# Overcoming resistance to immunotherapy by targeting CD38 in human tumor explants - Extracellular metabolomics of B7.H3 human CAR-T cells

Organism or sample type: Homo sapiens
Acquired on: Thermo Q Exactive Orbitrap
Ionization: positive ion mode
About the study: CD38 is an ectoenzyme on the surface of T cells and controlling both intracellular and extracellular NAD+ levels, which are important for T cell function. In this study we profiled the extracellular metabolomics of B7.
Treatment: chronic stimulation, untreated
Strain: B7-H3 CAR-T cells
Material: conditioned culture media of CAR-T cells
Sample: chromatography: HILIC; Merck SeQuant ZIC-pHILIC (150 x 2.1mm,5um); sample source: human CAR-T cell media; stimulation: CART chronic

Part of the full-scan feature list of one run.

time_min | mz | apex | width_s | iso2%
8.01 | 601.134 | 4.0e5 | 13 | -
8.01 | 224.059 | 3.9e5 | 16 | -
8.01 | 429.058 | 3.9e5 | 14 | -
8.01 | 198.097 | 3.3e5 | 14 | -
8.01 | 99.044 | 2.9e5 | 16 | -
8.01 | 683.125 | 2.9e5 | 14 | -
8.03 | 145.050 | 2.0e6 | 15 | -
8.03 | 413.084 | 1.6e6 | 15 | -
8.03 | 495.076 | 1.4e6 | 15 | -
8.03 | 578.155 | 1.3e6 | 13 | -
8.03 | 368.136 | 1.0e6 | 13 | -
8.03 | 216.098 | 6.3e5 | 10 | -
8.03 | 262.129 | 5.3e5 | 32 | -
8.03 | 297.078 | 4.6e5 | 13 | -
8.03 | 759.215 | 3.8e5 | 10 | -
8.03 | 156.029 | 3.4e5 | 38 | -
8.03 | 336.063 | 3.1e5 | 5 | -
8.03 | 594.129 | 3.1e5 | 12 | -
8.03 | 602.190 | 3.1e5 | 15 | -
8.03 | 600.137 | 2.8e5 | 9 | -
8.05 | 302.071 | 1.4e6 | 21 | -
8.05 | 127.039 | 1.4e6 | 17 | -
8.05 | 307.026 | 1.1e6 | 21 | -
8.05 | 156.102 | 1.0e6 | 16 | -
8.05 | 494.080 | 7.4e5 | 16 | -
8.05 | 362.086 | 6.6e5 | 9 | -
8.05 | 163.060 | 5.2e5 | 17 | -
8.05 | 274.103 | 4.8e5 | 16 | -
8.05 | 376.102 | 4.4e5 | 10 | -
8.05 | 219.027 | 4.1e5 | 13 | -
8.05 | 200.017 | 3.2e5 | 18 | -
8.05 | 255.098 | 2.8e5 | 15 | -
8.07 | 175.100 | 1.3e6 | 13 | -
8.07 | 129.102 | 1.1e6 | 15 | -
8.07 | 172.116 | 7.3e5 | 50 | -
8.07 | 520.146 | 5.1e5 | 9 | -
8.07 | 115.087 | 4.4e5 | 15 | -
8.07 | 363.079 | 3.6e5 | 16 | -
8.07 | 243.098 | 3.6e5 | 12 | -
8.07 | 244.166 | 3.1e5 | 9 | -
8.07 | 109.029 | 2.9e5 | 15 | -
8.09 | 176.105 | 1.1e6 | 16 | -
8.09 | 168.066 | 3.7e5 | 20 | -
8.09 | 232.093 | 3.7e5 | 14 | -
8.09 | 175.170 | 3.2e5 | 13 | -
8.11 | 112.076 | 3.2e6 | 16 | -
8.11 | 197.090 | 2.8e6 | 16 | -
8.11 | 310.113 | 2.6e6 | 15 | -
8.11 | 287.081 | 2.3e6 | 10 | -
8.11 | 106.086 | 2.0e6 | 17 | -
8.11 | 222.043 | 1.4e6 | 27 | -
8.11 | 472.184 | 8.8e5 | 12 | -
8.11 | 112.087 | 7.9e5 | 79 | -
8.11 | 188.092 | 7.6e5 | 10 | -
8.11 | 150.076 | 6.3e5 | 14 | -
8.11 | 348.069 | 5.8e5 | 13 | -
8.11 | 489.124 | 5.8e5 | 17 | -
8.11 | 192.102 | 4.3e5 | 22 | -
8.11 | 97.029 | 4.1e5 | 15 | -
8.11 | 240.108 | 3.7e5 | 8 | -
8.11 | 406.132 | 3.7e5 | 12 | -
8.11 | 290.160 | 3.2e5 | 24 | -
8.11 | 471.187 | 3.1e5 | 12 | -
8.11 | 225.098 | 2.8e5 | 28 | -
8.13 | 297.094 | 2.1e6 | 10 | 11
8.13 | 175.119 | 1.3e6 | 33 | -
8.13 | 84.081 | 5.9e5 | 16 | -
8.13 | 385.004 | 5.9e5 | 23 | -
8.13 | 382.151 | 4.8e5 | 16 | -
8.15 | 302.135 | 9.8e5 | 14 | -
8.17 | 392.193 | 3.0e6 | 10 | -
8.17 | 349.052 | 2.3e6 | 9 | 9
8.17 | 229.082 | 8.7e5 | 12 | -
8.17 | 284.135 | 7.2e5 | 15 | -
8.17 | 318.130 | 6.5e5 | 10 | -
8.17 | 380.048 | 5.3e5 | 23 | -
8.17 | 341.084 | 4.7e5 | 10 | -
8.17 | 931.813 | 3.6e5 | 14 | -
8.17 | 301.075 | 3.1e5 | 22 | -
8.17 | 205.082 | 2.8e5 | 15 | -
8.18 | 385.129 | 1.8e6 | 16 | -
8.18 | 204.098 | 1.4e6 | 14 | -
8.18 | 950.600 | 1.3e6 | 23 | -
8.18 | 246.108 | 9.7e5 | 16 | -
8.18 | 950.488 | 7.4e5 | 13 | -
8.18 | 310.065 | 4.6e5 | 12 | -
8.18 | 207.124 | 2.8e5 | 31 | -
8.20 | 241.130 | 3.0e6 | 16 | -
8.20 | 951.156 | 1.8e6 | 18 | -
8.20 | 192.087 | 1.1e6 | 13 | -
8.20 | 203.139 | 1.0e6 | 20 | -
8.20 | 153.066 | 4.1e5 | 22 | -
8.20 | 277.031 | 3.7e5 | 8 | -
8.22 | 310.095 | 1.8e6 | 10 | -
8.22 | 198.089 | 1.5e6 | 12 | -
8.22 | 166.045 | 7.6e5 | 16 | -
8.22 | 261.108 | 5.5e5 | 10 | -
8.22 | 365.174 | 4.4e5 | 22 | -
8.22 | 164.067 | 3.9e5 | 25 | -
8.22 | 187.054 | 2.9e5 | 6 | -
8.24 | 292.085 | 1.1e6 | 10 | -
8.24 | 333.019 | 8.5e5 | 15 | -
8.24 | 222.097 | 5.8e5 | 33 | -
8.24 | 856.140 | 5.6e5 | 12 | -
8.24 | 237.108 | 5.6e5 | 15 | -
8.24 | 951.490 | 5.5e5 | 10 | -
8.24 | 261.054 | 3.3e5 | 8 | -
8.24 | 395.166 | 3.1e5 | 18 | -
8.26 | 950.823 | 2.3e6 | 21 | -
8.26 | 950.934 | 2.3e6 | 21 | -
8.26 | 244.064 | 7.6e5 | 10 | -
8.26 | 855.940 | 5.9e5 | 16 | -
8.26 | 855.840 | 4.9e5 | 20 | -
8.26 | 855.740 | 4.6e5 | 21 | -
8.26 | 350.088 | 2.9e5 | 13 | -
8.28 | 950.711 | 1.8e6 | 22 | -
8.28 | 419.164 | 1.2e6 | 12 | -
8.28 | 173.092 | 1.1e6 | 13 | -
8.28 | 173.103 | 4.3e5 | 44 | -
8.28 | 141.030 | 3.2e5 | 23 | -
8.28 | 166.065 | 3.1e5 | 10 | -
8.30 | 114.066 | 2.1e6 | 18 | -
8.30 | 231.145 | 1.8e6 | 14 | -
8.30 | 142.074 | 1.4e6 | 15 | -
8.30 | 226.071 | 1.2e6 | 13 | -
8.30 | 243.109 | 5.8e5 | 16 | -
8.30 | 457.149 | 5.2e5 | 9 | -
8.30 | 158.056 | 3.9e5 | 16 | -
8.32 | 238.071 | 2.9e6 | 14 | -
8.32 | 204.009 | 1.3e6 | 10 | -
8.32 | 951.378 | 7.8e5 | 20 | -
8.32 | 148.043 | 6.5e5 | 13 | -
8.32 | 167.050 | 5.0e5 | 12 | -
8.32 | 331.099 | 4.2e5 | 9 | -
8.32 | 377.141 | 3.8e5 | 12 | -
8.32 | 210.017 | 3.7e5 | 10 | -
8.34 | 74.024 | 1.9e6 | 14 | -
8.34 | 242.066 | 1.9e6 | 9 | -
8.34 | 102.055 | 1.5e6 | 14 | -
8.34 | 75.026 | 1.4e6 | 13 | -
8.34 | 167.053 | 1.4e6 | 13 | -
8.34 | 123.041 | 9.0e5 | 65 | -
8.34 | 255.134 | 6.4e5 | 14 | -
8.34 | 154.044 | 5.0e5 | 27 | -
8.34 | 479.131 | 3.8e5 | 9 | -
8.34 | 131.016 | 3.3e5 | 10 | -
8.34 | 269.111 | 3.2e5 | 9 | -
8.34 | 337.161 | 3.2e5 | 16 | -
8.34 | 262.082 | 3.0e5 | 17 | -
8.34 | 173.137 | 2.8e5 | 27 | -
8.36 | 330.059 | 1.8e6 | 14 | -
8.36 | 951.267 | 1.2e6 | 16 | -
8.36 | 149.024 | 8.1e5 | 71 | -
8.36 | 158.154 | 6.3e5 | 61 | -
8.36 | 504.150 | 4.5e5 | 9 | -
8.36 | 407.064 | 4.0e5 | 12 | -
8.36 | 856.041 | 3.9e5 | 22 | -
8.36 | 325.016 | 3.5e5 | 12 | -
8.36 | 493.156 | 3.3e5 | 8 | -
8.36 | 165.998 | 3.3e5 | 9 | -
8.36 | 194.049 | 3.2e5 | 8 | -
8.36 | 359.148 | 2.9e5 | 13 | -
8.38 | 279.119 | 1.3e6 | 17 | -
8.38 | 303.090 | 8.2e5 | 13 | -
8.38 | 408.060 | 7.7e5 | 13 | -
8.38 | 387.019 | 7.3e5 | 12 | -
8.38 | 251.039 | 6.0e5 | 14 | -
8.38 | 376.085 | 4.2e5 | 28 | -
8.38 | 188.103 | 3.5e5 | 16 | -
8.38 | 203.015 | 3.3e5 | 14 | -
8.40 | 304.087 | 3.2e6 | 13 | -
8.40 | 395.133 | 2.3e6 | 12 | -
8.40 | 440.157 | 1.5e6 | 14 | -
8.40 | 373.151 | 9.7e5 | 10 | -
8.40 | 494.152 | 6.2e5 | 9 | -
8.40 | 382.064 | 4.8e5 | 12 | -
8.40 | 166.098 | 4.6e5 | 33 | -
8.40 | 498.111 | 4.3e5 | 8 | -
8.40 | 411.107 | 3.6e5 | 9 | -
8.40 | 233.028 | 3.0e5 | 15 | -
8.42 | 287.060 | 2.5e6 | 13 | -
8.42 | 308.046 | 9.8e5 | 13 | -
8.42 | 225.048 | 9.6e5 | 9 | -
8.42 | 499.108 | 9.4e5 | 10 | -
8.42 | 286.064 | 7.3e5 | 13 | -
8.42 | 391.182 | 6.3e5 | 13 | -
8.42 | 394.137 | 6.0e5 | 9 | -
8.42 | 390.178 | 5.3e5 | 9 | -
8.42 | 384.167 | 3.8e5 | 12 | -
8.42 | 372.155 | 2.9e5 | 6 | -
8.43 | 218.077 | 4.9e5 | 9 | -
8.43 | 334.140 | 4.3e5 | 13 | -
8.43 | 344.091 | 3.0e5 | 8 | -
8.45 | 187.072 | 9.5e5 | 10 | -
8.45 | 199.083 | 4.5e5 | 9 | -
8.45 | 354.103 | 3.9e5 | 30 | -
8.45 | 296.098 | 3.9e5 | 18 | -
8.45 | 226.082 | 3.8e5 | 37 | -
8.45 | 287.081 | 3.8e5 | 9 | -
8.45 | 196.061 | 3.6e5 | 16 | -
8.47 | 185.056 | 2.9e6 | 10 | -
8.47 | 258.110 | 1.5e6 | 12 | -
8.47 | 167.045 | 1.3e6 | 10 | -
8.47 | 137.035 | 9.2e5 | 9 | -
8.47 | 247.058 | 8.1e5 | 8 | -
8.47 | 177.088 | 5.1e5 | 13 | -
8.47 | 402.079 | 4.9e5 | 9 | -
8.49 | 256.093 | 2.5e6 | 9 | -
8.49 | 276.144 | 2.2e6 | 10 | -
8.49 | 209.004 | 4.6e5 | 8 | -
8.49 | 275.070 | 4.4e5 | 9 | -
8.49 | 230.114 | 3.9e5 | 17 | -
8.49 | 448.110 | 3.8e5 | 8 | -
8.49 | 252.108 | 3.6e5 | 12 | -
8.49 | 190.119 | 3.5e5 | 10 | -
8.49 | 343.140 | 3.5e5 | 7 | -
8.49 | 200.103 | 3.3e5 | 12 | -
8.51 | 160.061 | 2.4e6 | 9 | -
8.51 | 344.135 | 1.5e6 | 11 | -
8.51 | 127.050 | 1.1e6 | 10 | -
8.51 | 130.098 | 9.5e5 | 13 | -
8.51 | 220.082 | 7.2e5 | 14 | -
8.51 | 294.155 | 7.1e5 | 17 | -
8.51 | 327.109 | 7.1e5 | 9 | -
8.51 | 175.085 | 6.8e5 | 13 | -
8.51 | 207.098 | 6.5e5 | 13 | -
8.51 | 211.019 | 5.2e5 | 7 | -
8.51 | 348.095 | 4.3e5 | 6 | -
8.53 | 217.082 | 2.5e6 | 9 | -
8.53 | 129.066 | 1.9e6 | 10 | -
8.53 | 349.091 | 1.7e6 | 7 | -
8.53 | 405.190 | 1.6e6 | 31 | -
8.53 | 336.068 | 1.5e6 | 10 | -
8.53 | 298.094 | 1.4e6 | 8 | -
8.53 | 189.087 | 1.1e6 | 15 | -
8.53 | 166.071 | 9.7e5 | 13 | -
8.53 | 303.119 | 8.2e5 | 8 | -
8.53 | 172.061 | 8.2e5 | 14 | -
8.53 | 250.092 | 6.7e5 | 15 | -
8.53 | 155.045 | 6.3e5 | 13 | -
8.53 | 279.065 | 5.7e5 | 10 | -
8.53 | 194.093 | 5.5e5 | 6 | -
8.53 | 115.075 | 4.5e5 | 15 | -
8.53 | 164.092 | 4.4e5 | 12 | -
8.53 | 260.076 | 4.3e5 | 30 | -
8.53 | 379.102 | 4.1e5 | 6 | -
8.53 | 297.098 | 3.6e5 | 6 | -
8.53 | 188.092 | 3.4e5 | 15 | -
8.53 | 365.065 | 3.4e5 | 6 | -
8.53 | 317.091 | 3.4e5 | 7 | -
8.53 | 181.008 | 3.1e5 | 7 | -
8.53 | 171.149 | 3.1e5 | 82 | -
8.53 | 354.084 | 3.0e5 | 8 | -
8.53 | 262.092 | 2.9e5 | 18 | -
8.55 | 262.129 | 1.9e6 | 10 | -
8.55 | 381.087 | 1.7e6 | 9 | -
8.55 | 143.045 | 1.2e6 | 9 | -
8.55 | 147.077 | 1.2e6 | 13 | -
8.55 | 86.060 | 9.2e5 | 15 | -
8.55 | 326.089 | 8.9e5 | 8 | -
8.55 | 303.050 | 6.2e5 | 6 | -
8.55 | 260.124 | 4.8e5 | 10 | -
8.55 | 190.071 | 4.6e5 | 11 | -
8.55 | 332.076 | 4.5e5 | 9 | -
8.55 | 102.091 | 4.2e5 | 8 | -
8.55 | 232.082 | 4.2e5 | 33 | -
8.55 | 331.045 | 3.8e5 | 6 | -
8.55 | 333.093 | 3.6e5 | 6 | -
8.55 | 333.060 | 3.6e5 | 10 | -
8.55 | 248.076 | 3.5e5 | 10 | -
8.55 | 248.137 | 3.2e5 | 11 | -
8.55 | 195.061 | 3.1e5 | 14 | -
8.57 | 241.130 | 3.0e6 | 11 | -
8.57 | 393.118 | 1.7e6 | 6 | -
8.57 | 325.052 | 1.5e6 | 8 | -
8.57 | 235.093 | 1.2e6 | 9 | -
8.57 | 377.086 | 9.7e5 | 8 | -
8.57 | 233.063 | 9.0e5 | 11 | -
8.57 | 277.103 | 7.5e5 | 13 | -
8.57 | 275.087 | 7.2e5 | 10 | -
8.57 | 392.121 | 5.4e5 | 6 | -
8.57 | 140.071 | 4.6e5 | 11 | -
8.57 | 287.135 | 4.3e5 | 13 | -
8.57 | 228.098 | 3.9e5 | 20 | -
8.57 | 186.160 | 3.6e5 | 47 | -
8.57 | 168.069 | 3.4e5 | 22 | -
8.57 | 218.102 | 3.3e5 | 11 | -
8.57 | 198.076 | 3.1e5 | 21 | -
8.57 | 222.080 | 2.8e5 | 7 | -
8.59 | 239.139 | 2.9e6 | 16 | -
8.59 | 372.131 | 1.4e6 | 6 | -
8.59 | 375.071 | 9.6e5 | 6 | -
8.59 | 346.079 | 8.9e5 | 5 | -
8.59 | 183.087 | 8.7e5 | 9 | -
8.59 | 174.077 | 8.6e5 | 21 | -
8.59 | 363.050 | 8.6e5 | 6 | -
8.59 | 186.076 | 8.5e5 | 14 | -
8.59 | 216.087 | 5.9e5 | 10 | -
8.59 | 166.090 | 5.3e5 | 9 | -
8.59 | 238.092 | 5.1e5 | 21 | -
8.59 | 218.066 | 4.8e5 | 11 | -
8.59 | 190.144 | 3.9e5 | 9 | -
8.59 | 142.050 | 3.8e5 | 18 | -
8.59 | 497.092 | 3.8e5 | 6 | -
8.59 | 129.055 | 3.5e5 | 21 | -
8.59 | 278.087 | 3.3e5 | 20 | -
8.59 | 173.056 | 3.2e5 | 6 | -
8.59 | 213.094 | 3.2e5 | 14 | -
8.59 | 353.125 | 3.2e5 | 5 | -
8.59 | 160.024 | 3.1e5 | 11 | -
8.59 | 141.102 | 3.0e5 | 8 | -
8.59 | 129.102 | 2.9e5 | 14 | -
8.59 | 200.055 | 2.9e5 | 15 | -
8.61 | 341.124 | 2.5e6 | 6 | -
8.61 | 370.115 | 2.4e6 | 6 | -
8.61 | 307.066 | 1.9e6 | 14 | -
8.61 | 390.106 | 1.6e6 | 6 | -
8.61 | 407.076 | 1.4e6 | 6 | -
8.61 | 286.140 | 1.3e6 | 11 | -
8.61 | 495.077 | 1.2e6 | 5 | -
8.61 | 388.162 | 1.1e6 | 7 | -
8.61 | 204.087 | 1.0e6 | 20 | -
8.61 | 306.030 | 8.4e5 | 6 | -
8.61 | 202.071 | 8.2e5 | 14 | -
8.61 | 369.119 | 7.5e5 | 6 | -
8.61 | 494.079 | 6.9e5 | 3 | -
8.61 | 289.055 | 6.3e5 | 18 | -
8.61 | 382.151 | 6.2e5 | 7 | -
8.61 | 258.045 | 5.9e5 | 10 | -
8.61 | 470.168 | 5.2e5 | 6 | -
8.61 | 346.124 | 5.0e5 | 15 | -
8.61 | 371.135 | 4.7e5 | 5 | -
8.61 | 406.079 | 4.2e5 | 3 | -
8.61 | 387.166 | 3.8e5 | 5 | -
8.61 | 252.054 | 3.7e5 | 8 | -
8.61 | 445.098 | 3.6e5 | 5 | -
8.61 | 383.116 | 3.2e5 | 6 | -
8.61 | 530.170 | 3.1e5 | 5 | -
8.61 | 261.060 | 3.1e5 | 16 | -
8.61 | 324.110 | 2.8e5 | 5 | -
8.63 | 490.121 | 1.4e6 | 7 | -
8.63 | 489.124 | 7.2e5 | 7 | -
8.63 | 227.055 | 5.9e5 | 14 | -
8.63 | 380.048 | 3.5e5 | 8 | -
8.65 | 219.098 | 3.1e6 | 10 | -
8.65 | 301.074 | 2.7e6 | 9 | -
8.65 | 319.077 | 1.5e6 | 13 | -
8.65 | 246.061 | 9.6e5 | 8 | -
8.65 | 315.088 | 6.2e5 | 11 | -
8.65 | 147.040 | 4.2e5 | 9 | -
8.66 | 299.135 | 7.5e5 | 11 | -
8.66 | 248.113 | 5.5e5 | 13 | -
8.68 | 202.035 | 1.4e6 | 14 | -
8.68 | 368.136 | 6.6e5 | 11 | -
8.70 | 351.158 | 1.8e6 | 14 | -
8.70 | 191.103 | 1.0e6 | 14 | -
8.70 | 388.151 | 5.3e5 | 10 | -
8.70 | 574.196 | 4.3e5 | 9 | -
8.72 | 142.123 | 3.8e5 | 6 | -
8.72 | 231.149 | 2.8e5 | 7 | -
8.74 | 109.029 | 3.4e5 | 13 | -
8.74 | 236.077 | 3.0e5 | 11 | -
8.76 | 200.165 | 1.5e6 | 15 | -
8.76 | 283.050 | 1.5e6 | 18 | -
8.76 | 145.050 | 1.4e6 | 13 | -
8.76 | 660.063 | 1.0e6 | 18 | -
8.76 | 160.043 | 7.2e5 | 26 | -
8.76 | 328.114 | 4.2e5 | 6 | -
8.78 | 144.102 | 2.9e6 | 13 | -
8.78 | 336.053 | 2.5e6 | 18 | -
8.78 | 285.047 | 2.2e6 | 19 | -
8.78 | 503.051 | 2.0e6 | 18 | -
8.78 | 179.041 | 1.8e6 | 18 | -
8.78 | 208.082 | 9.2e5 | 7 | -
8.78 | 242.284 | 7.7e5 | 11 | -
8.78 | 78.784 | 3.0e5 | 7 | -
8.80 | 219.134 | 2.2e6 | 13 | -
8.82 | 391.053 | 2.5e6 | 17 | -
8.82 | 342.044 | 2.3e6 | 18 | -
8.82 | 178.086 | 2.0e6 | 28 | -
8.82 | 292.103 | 1.7e6 | 11 | -
8.82 | 450.048 | 1.6e6 | 17 | -
8.82 | 721.055 | 1.6e6 | 15 | -
8.82 | 287.044 | 1.5e6 | 17 | -
8.82 | 304.046 | 1.4e6 | 11 | -
8.82 | 93.045 | 1.2e6 | 5 | -
8.82 | 488.179 | 1.2e6 | 15 | -
8.82 | 192.102 | 1.1e6 | 15 | -
8.82 | 156.066 | 1.0e6 | 24 | -
8.82 | 189.985 | 9.9e5 | 8 | -
8.82 | 664.058 | 9.0e5 | 7 | -
8.82 | 392.105 | 7.7e5 | 7 | -
8.82 | 172.072 | 5.7e5 | 7 | -
8.82 | 452.045 | 5.7e5 | 8 | -
8.82 | 289.041 | 5.5e5 | 7 | -
8.82 | 344.041 | 4.7e5 | 8 | -
8.84 | 126.055 | 3.0e6 | 25 | -
8.84 | 85.028 | 1.8e6 | 16 | -
8.84 | 605.063 | 1.3e6 | 15 | -
8.84 | 552.061 | 9.8e5 | 17 | -
